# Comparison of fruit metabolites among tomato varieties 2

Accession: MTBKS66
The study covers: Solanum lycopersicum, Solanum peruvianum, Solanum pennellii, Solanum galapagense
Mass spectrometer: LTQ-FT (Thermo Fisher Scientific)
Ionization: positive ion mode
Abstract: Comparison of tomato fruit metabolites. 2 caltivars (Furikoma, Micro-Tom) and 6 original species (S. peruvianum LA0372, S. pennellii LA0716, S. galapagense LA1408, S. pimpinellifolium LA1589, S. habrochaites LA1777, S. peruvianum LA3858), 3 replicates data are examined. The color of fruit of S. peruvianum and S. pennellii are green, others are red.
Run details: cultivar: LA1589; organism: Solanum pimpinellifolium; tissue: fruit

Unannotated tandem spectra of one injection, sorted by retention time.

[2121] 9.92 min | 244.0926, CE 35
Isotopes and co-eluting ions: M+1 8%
112.0779 (100)

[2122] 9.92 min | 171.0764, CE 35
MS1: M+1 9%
89.0849 (100)
152.8050 (12)
143.0023 (10)
149.9026 (7)
139.1301 (4)

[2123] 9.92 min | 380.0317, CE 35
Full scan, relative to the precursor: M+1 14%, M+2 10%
311.9125 (100)

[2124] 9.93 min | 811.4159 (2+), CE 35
736.7584 (100)
680.2311 (47)
737.4859 (37)
788.4811 (27)
1165.5070 (21)
680.9351 (18)
722.8006 (13)
793.6900 (13)
666.1902 (12)
1164.5641 (10)
1222.5408 (8)
1066.5106 (8)
802.0979 (7)
1166.4458 (6)
728.1154 (6)
666.9467 (5)
1223.6019 (5)
1065.3458 (4)
995.4348 (4)
723.5084 (4)
794.4454 (4)
308.2700 (3)
538.2577 (3)
994.4260 (2)
1221.4827 (2)
421.2964 (2)
1067.4321 (2)
789.4160 (2)

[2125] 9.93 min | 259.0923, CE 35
130.0343 (100)

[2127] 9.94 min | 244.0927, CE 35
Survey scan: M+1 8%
112.0972 (100)

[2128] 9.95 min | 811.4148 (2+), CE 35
737.0441 (100)
680.3685 (63)
788.4975 (20)
736.4240 (18)
1165.5413 (15)
723.0160 (12)
666.2457 (11)
1164.6334 (10)
793.6155 (9)
1066.4550 (7)
1222.5995 (6)
1166.5450 (6)
727.7659 (5)
738.0262 (4)
1065.4763 (4)
722.3684 (4)
801.9951 (4)
728.5749 (3)
1221.5614 (3)
1223.5642 (3)
666.9185 (3)
995.3430 (3)
994.3579 (3)
794.4266 (3)
308.3209 (3)
439.2139 (3)
681.4007 (3)

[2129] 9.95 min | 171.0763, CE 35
153.1785 (100)
125.1141 (96)
142.9906 (67)
99.0391 (66)
139.0563 (25)
154.0989 (20)
82.9731 (7)
76.9787 (4)
75.0392 (4)
97.1291 (3)
130.8990 (3)
101.1237 (3)
111.0756 (3)
102.0241 (2)

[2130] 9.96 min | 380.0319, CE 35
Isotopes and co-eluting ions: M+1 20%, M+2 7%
311.9068 (100)

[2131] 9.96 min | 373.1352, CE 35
123.0424 (100)
283.7005 (13)
362.0876 (11)
364.6516 (10)
363.6621 (9)
355.0049 (7)
337.2473 (5)
255.9767 (5)
332.0837 (5)
359.3236 (4)
164.1439 (4)
285.1053 (4)
235.0468 (3)
301.2210 (3)
357.3156 (3)
338.3202 (3)
286.7923 (2)
276.8213 (2)
232.2254 (2)

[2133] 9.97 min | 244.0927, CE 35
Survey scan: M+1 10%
112.0627 (100)

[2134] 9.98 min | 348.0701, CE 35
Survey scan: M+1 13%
136.0915 (100)
119.1282 (4)

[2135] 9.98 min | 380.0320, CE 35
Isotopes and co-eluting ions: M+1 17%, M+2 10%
311.9534 (100)

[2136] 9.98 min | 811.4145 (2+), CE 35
736.7825 (100)
680.2380 (48)
737.5524 (36)
722.9316 (22)
788.6496 (21)
1165.4568 (18)
680.9959 (17)
666.1613 (14)
793.6168 (10)
1164.4940 (9)
1066.4102 (8)
1166.4860 (7)
1222.5994 (7)
728.5820 (5)
802.1282 (4)
788.0229 (4)
666.9216 (4)
1221.8453 (4)
995.5800 (3)
994.5078 (3)
308.2581 (3)
727.7709 (3)
1065.3942 (3)
1223.5505 (3)
1067.5328 (3)
794.5356 (2)
1359.6053 (2)
456.3242 (2)

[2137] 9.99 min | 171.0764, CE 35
153.1286 (100)
162.1089 (35)
72.1058 (26)
151.1456 (10)
130.0739 (10)
72.9204 (8)
95.0523 (7)
86.1175 (5)
113.0997 (4)
146.8868 (3)
115.1378 (3)
142.1245 (3)

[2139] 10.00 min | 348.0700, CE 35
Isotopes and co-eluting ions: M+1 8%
136.1048 (100)
119.1001 (4)

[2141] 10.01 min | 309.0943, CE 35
180.0849 (100)
179.0809 (76)
163.1149 (24)
234.0846 (23)
162.0392 (21)
291.1178 (9)
233.1416 (6)
144.1797 (3)
145.0303 (3)
246.1031 (2)
292.1040 (2)
273.0925 (2)

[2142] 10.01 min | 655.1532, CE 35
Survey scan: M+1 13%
348.1346 (100)
308.1519 (5)

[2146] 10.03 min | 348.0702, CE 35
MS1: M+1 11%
136.0500 (100)
119.1344 (5)

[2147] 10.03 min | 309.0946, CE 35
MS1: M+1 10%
180.0828 (100)
179.0692 (83)
162.0223 (27)
162.9968 (24)
234.1703 (23)
291.1478 (10)
233.1442 (7)
292.1295 (3)

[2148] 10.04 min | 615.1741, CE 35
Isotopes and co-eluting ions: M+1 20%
423.0670 (100)
308.0813 (39)
405.0615 (15)
449.2580 (3)
179.0468 (2)

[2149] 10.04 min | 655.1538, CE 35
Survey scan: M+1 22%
348.1564 (100)
607.3129 (14)
462.9130 (12)
637.2320 (9)
608.9445 (8)
581.4095 (7)
623.6746 (7)
606.4080 (7)
507.3762 (5)
324.6622 (4)
411.3166 (4)
624.5170 (4)
443.4706 (4)
480.0823 (3)
578.7541 (3)
436.2413 (3)
439.4184 (3)
448.3032 (3)
523.3566 (2)
298.9340 (2)

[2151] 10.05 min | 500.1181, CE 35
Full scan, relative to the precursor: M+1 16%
482.2575 (100)
456.1232 (75)
291.1299 (58)
203.0720 (56)
464.3915 (52)
371.0691 (49)
308.0401 (48)
483.3851 (47)
438.3592 (47)
373.8542 (44)
367.1412 (41)
162.1494 (41)
371.9907 (36)
381.4304 (34)
397.3919 (26)
322.2189 (23)
309.2168 (16)
315.3068 (16)

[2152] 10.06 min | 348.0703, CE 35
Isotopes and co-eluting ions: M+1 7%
136.0648 (100)
119.0288 (4)

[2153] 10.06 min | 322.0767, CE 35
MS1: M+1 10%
130.0743 (100)
193.0992 (2)
304.1404 (2)

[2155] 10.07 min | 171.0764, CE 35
153.1575 (100)
109.1412 (39)
139.0200 (19)
129.9347 (18)
157.1768 (17)
71.0956 (17)
156.1382 (9)
97.1243 (7)
101.0563 (7)
93.0368 (6)
145.0467 (5)
68.0723 (4)

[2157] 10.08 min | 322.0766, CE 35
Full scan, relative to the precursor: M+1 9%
130.1165 (100)

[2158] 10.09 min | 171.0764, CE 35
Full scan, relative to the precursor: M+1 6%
153.0688 (100)
125.0539 (48)
127.1671 (22)
139.0960 (22)
156.1214 (19)
85.0231 (9)
110.0306 (8)
134.9411 (4)

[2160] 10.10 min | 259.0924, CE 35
130.0523 (100)

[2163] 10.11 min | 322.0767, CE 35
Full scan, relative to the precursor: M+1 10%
130.0268 (100)

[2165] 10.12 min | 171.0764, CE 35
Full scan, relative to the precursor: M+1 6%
89.1218 (100)
153.1464 (17)
143.1133 (7)
155.1481 (4)
126.0122 (3)
138.9271 (2)

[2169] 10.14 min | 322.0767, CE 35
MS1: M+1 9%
130.0839 (100)
303.9532 (2)

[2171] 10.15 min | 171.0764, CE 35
89.1041 (100)
124.9998 (33)
143.0647 (22)
112.9962 (8)
109.0631 (8)
128.9882 (7)
72.9827 (6)
153.1599 (5)
139.1645 (4)
135.1458 (2)

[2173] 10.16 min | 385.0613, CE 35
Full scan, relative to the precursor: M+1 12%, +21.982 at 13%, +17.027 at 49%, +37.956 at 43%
193.0416 (100)
174.9908 (52)
147.0803 (13)
129.1653 (11)
138.9689 (8)
157.0555 (6)
366.7926 (5)

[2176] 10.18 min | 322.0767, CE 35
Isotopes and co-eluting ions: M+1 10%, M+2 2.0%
130.0634 (100)
304.0473 (4)

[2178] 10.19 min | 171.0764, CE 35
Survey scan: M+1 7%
89.1248 (100)
153.1066 (32)
71.9540 (16)
125.0387 (11)
143.0116 (8)
139.0569 (6)
162.0015 (4)

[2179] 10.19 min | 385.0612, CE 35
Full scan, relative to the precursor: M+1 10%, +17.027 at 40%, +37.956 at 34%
192.9451 (100)
175.0126 (44)
129.0079 (15)
147.0164 (11)
138.9321 (11)
157.0357 (7)
204.1870 (3)
319.1673 (3)
367.1638 (3)
129.9583 (2)

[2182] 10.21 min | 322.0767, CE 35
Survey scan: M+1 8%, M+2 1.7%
130.0852 (100)
304.0115 (4)

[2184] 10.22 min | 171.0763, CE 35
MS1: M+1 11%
89.0902 (100)
152.9907 (8)
135.1629 (7)
156.0329 (6)
72.0961 (6)

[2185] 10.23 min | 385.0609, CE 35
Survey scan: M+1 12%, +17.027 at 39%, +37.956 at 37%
192.9163 (100)
174.9625 (46)
147.1339 (16)
129.1181 (15)
139.0573 (11)
157.1180 (7)
367.2077 (5)
339.2188 (3)
378.1825 (3)
223.1314 (3)
